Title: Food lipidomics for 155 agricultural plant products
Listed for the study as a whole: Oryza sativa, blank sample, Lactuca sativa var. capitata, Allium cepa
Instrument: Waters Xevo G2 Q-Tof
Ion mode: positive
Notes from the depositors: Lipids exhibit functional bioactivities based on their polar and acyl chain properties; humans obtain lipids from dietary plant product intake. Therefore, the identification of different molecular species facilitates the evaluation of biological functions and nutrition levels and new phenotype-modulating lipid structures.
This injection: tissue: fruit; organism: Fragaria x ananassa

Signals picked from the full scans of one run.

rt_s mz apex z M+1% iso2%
656 111.093 4.4e2 - - -
656 338.342 2.3e2 - - -
657 190.957 7.4e2 - - -
657 1014.937 4.5e2 - - -
657 118.086 3.4e2 - - -
657 129.107 3.4e2 - - -
657 139.124 6.4e2 - - -
657 427.384 3.2e2 - - -
657 149.929 9.3e2 - - -
657 427.353 4.5e2 - - -
657 167.038 4.0e2 - - -
657 183.105 2.2e2 - - -
658 149.023 1.0e3 - - -
658 158.153 2.9e2 - - -
658 112.114 2.5e2 - - -
658 207.157 2.2e2 - - -
658 893.729 2.2e2 - - -
658 183.154 4.5e2 - - -
658 199.166 4.1e2 - - -
658 894.752 4.0e2 - - -
658 1005.882 2.2e2 - - -
658 142.125 2.2e2 - - -
659 279.157 4.2e2 - - -
659 1004.934 2.4e2 - - -
659 219.174 2.2e2 - - -
659 1018.976 4.6e2 - - -
659 125.104 4.6e2 - - -
659 139.123 4.2e2 - - -
660 147.931 1.0e3 - - -
660 137.098 3.0e2 - - -
660 898.778 2.2e2 - - -
660 199.169 2.4e2 - - -
660 155.122 2.3e2 - - -
660 188.957 8.9e2 - - -
660 780.554 3.8e2 - - -
660 152.127 3.7e2 - - -
660 129.103 3.1e2 - - -
660 1016.957 2.3e2 - - -
660 111.096 5.4e2 - - -
661 111.089 7.6e2 - - -
